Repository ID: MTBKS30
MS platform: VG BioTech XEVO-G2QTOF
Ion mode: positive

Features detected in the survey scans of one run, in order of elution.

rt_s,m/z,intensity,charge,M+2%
169,130.049,2.1e2,-,-
170,344.114,1.9e2,-,-
170,726.202,1.9e2,-,-
170,137.059,2.1e2,-,-
170,130.064,1.8e2,-,-
170,327.108,1.5e2,-,-
170,354.093,1.4e2,-,-
170,129.018,1.4e2,-,-
170,751.174,1.3e2,-,-
171,763.122,2.2e2,-,-
171,382.065,2.1e2,-,-
171,469.114,1.2e2,-,-
173,487.119,4.3e2,1,-
173,726.227,3.8e2,-,-
173,518.140,3.5e2,-,-
173,723.175,3.5e2,-,-
173,735.655,3.4e2,-,-
173,499.127,3.3e2,-,-
173,1089.752,2.3e2,-,-
173,724.214,2.2e2,-,-
173,169.086,1.3e2,-,-
174,973.342,2.9e2,-,-
174,737.165,2.3e2,-,-
174,735.642,2.3e2,-,-
174,174.090,2.2e2,-,-
174,243.139,1.8e2,-,-
174,749.149,1.6e2,-,-
174,499.116,2.2e2,-,-
174,745.132,2.1e2,-,-
174,803.147,2.1e2,-,-
174,169.980,1.9e2,-,-
174,694.188,1.8e2,-,-
174,1415.341,1.2e2,-,-
175,188.066,1.2e2,-,-
176,724.193,2.6e2,-,-
176,721.160,2.2e2,-,-
176,127.074,1.6e2,-,-
176,723.155,1.6e2,-,-
177,531.110,2.1e2,-,-
177,169.977,2.0e2,-,-
177,112.016,1.6e2,-,-
177,680.070,1.5e2,-,-
177,113.961,1.4e2,-,-
177,205.121,1.8e2,-,-
177,307.177,1.8e2,-,-
177,281.107,1.5e2,-,-
177,113.964,1.4e2,-,-
177,142.122,1.4e2,-,-
178,139.037,2.2e2,-,-
178,135.044,2.2e2,-,-
178,319.079,1.8e2,-,-
178,387.094,1.7e2,-,-
178,151.034,1.4e2,-,-
178,129.054,1.3e2,-,-
179,370.086,3.1e2,-,-
179,391.036,1.7e2,-,-
179,852.318,1.7e2,1,-
179,613.180,4.1e2,-,-
179,852.304,2.8e2,-,-
181,169.985,1.7e2,-,-
181,707.171,3.8e2,-,-
181,111.019,3.3e2,-,-
181,130.156,3.8e2,-,-
181,493.219,2.6e2,-,-
181,595.178,1.7e2,-,-
182,128.950,3.6e2,-,-
182,173.106,1.9e2,-,-
182,279.138,1.7e2,-,-
182,112.019,1.4e2,-,-
182,186.956,2.8e2,-,-
183,518.147,1.5e2,-,-
183,308.094,1.3e2,-,-
183,317.099,1.2e2,-,-
183,509.211,1.2e2,-,-
183,747.154,2.9e2,-,-
183,145.063,2.2e2,-,-
183,764.130,1.6e2,-,-
184,1063.268,2.0e2,-,-
184,377.085,1.7e2,-,-
184,153.126,1.4e2,-,-
184,852.095,1.2e2,-,-
185,737.173,4.4e2,-,-
185,708.193,4.1e2,-,-
185,601.083,3.1e2,-,-
185,335.075,1.8e2,-,-
185,1090.751,1.8e2,2,-
185,135.047,1.8e2,-,-
185,377.091,1.6e2,-,-
185,551.619,1.5e2,-,-
185,157.050,1.4e2,-,-
185,1063.311,1.4e2,-,-
185,1087.223,1.3e2,-,-
186,515.128,3.2e2,-,-
186,731.177,2.9e2,-,-
186,135.043,2.7e2,-,-
186,1114.197,2.2e2,-,-
186,461.230,2.2e2,-,-
186,111.044,1.8e2,-,-
186,761.097,1.6e2,-,-
186,129.054,1.3e2,-,-
187,153.091,3.1e2,-,-
187,762.121,2.3e2,-,-
187,378.201,2.3e2,-,-
187,343.086,1.8e2,-,-
187,748.158,1.5e2,-,-
187,372.129,1.3e2,-,-
189,365.054,3.8e2,-,-
189,578.269,3.3e2,-,-
189,757.217,3.3e2,-,-
189,762.102,3.2e2,-,-
189,148.059,2.0e2,-,-
189,157.047,1.5e2,-,-
189,374.073,1.3e2,-,-
190,265.148,1.4e2,-,-
190,147.929,1.3e2,-,-
191,517.125,1.9e2,-,-
191,238.053,1.9e2,-,-
191,498.010,2.3e2,-,-
191,147.078,1.6e2,-,-
192,127.076,2.7e2,-,-
192,237.146,2.2e2,-,-
192,471.231,1.8e2,-,-
192,691.191,1.4e2,-,-
192,343.080,1.2e2,-,-
193,641.169,4.0e2,-,-
193,130.969,3.8e2,-,-
193,130.007,3.2e2,-,-
193,102.013,1.9e2,-,-
193,308.086,1.8e2,-,-
193,366.172,2.3e2,-,-
193,394.067,2.1e2,-,-
194,128.952,2.6e2,-,-
194,641.179,2.5e2,-,-
194,183.103,1.4e2,-,-
194,147.075,1.4e2,-,-
194,366.160,1.4e2,-,-
194,229.151,1.4e2,-,-
195,182.986,2.6e2,-,-
195,207.068,2.3e2,-,-
195,127.073,2.2e2,-,-
195,387.203,1.6e2,-,-
195,169.085,1.5e2,-,-
195,209.119,1.3e2,-,-
195,113.966,1.9e2,-,-
197,517.132,3.1e2,-,-
197,373.126,2.7e2,-,-
197,322.149,1.8e2,-,-
197,171.149,1.6e2,-,-
197,366.083,1.2e2,-,-
197,128.949,3.5e2,-,-
197,167.108,1.7e2,-,-
197,183.066,1.5e2,-,-
197,456.075,1.4e2,-,-
197,159.963,1.2e2,-,-
197,375.148,1.2e2,-,-
198,710.211,2.7e2,-,-
198,182.079,3.4e2,-,-
198,302.122,3.2e2,-,-
198,461.132,2.4e2,-,-
198,504.178,2.2e2,-,-
198,169.973,1.8e2,-,-
198,409.187,1.5e2,-,-
198,127.038,1.2e2,-,-
199,405.170,4.1e2,-,-
199,199.990,1.7e2,-,-
199,325.148,1.3e2,-,-
199,140.070,2.1e2,-,-
199,148.060,2.1e2,-,-
199,206.083,2.0e2,-,-
199,183.103,1.4e2,-,-
199,133.063,1.4e2,-,-
199,595.177,3.0e2,-,-
199,195.062,2.1e2,-,-
199,171.103,1.3e2,-,-
200,595.164,4.0e2,-,-
200,141.958,2.9e2,-,-
200,171.994,2.1e2,-,-
200,112.018,2.3e2,-,-
200,479.157,2.1e2,-,-
200,147.932,1.6e2,-,-
200,154.991,1.5e2,-,-
200,226.141,1.4e2,-,-
200,102.013,1.2e2,-,-
200,395.075,3.0e2,-,-
200,308.094,2.1e2,-,-
200,169.983,1.5e2,-,-
201,153.093,1.8e2,-,-
201,171.145,1.8e2,-,-
201,125.097,1.3e2,-,-
201,578.266,3.9e2,-,-
201,492.188,3.2e2,-,-
201,530.136,1.4e2,-,-
201,113.962,1.4e2,-,-
202,707.182,4.0e2,-,-
202,493.184,1.6e2,-,-
202,442.077,1.2e2,-,-
202,127.074,2.3e2,-,-
202,197.117,1.8e2,-,-
202,143.039,1.6e2,-,-
202,112.021,1.4e2,-,-
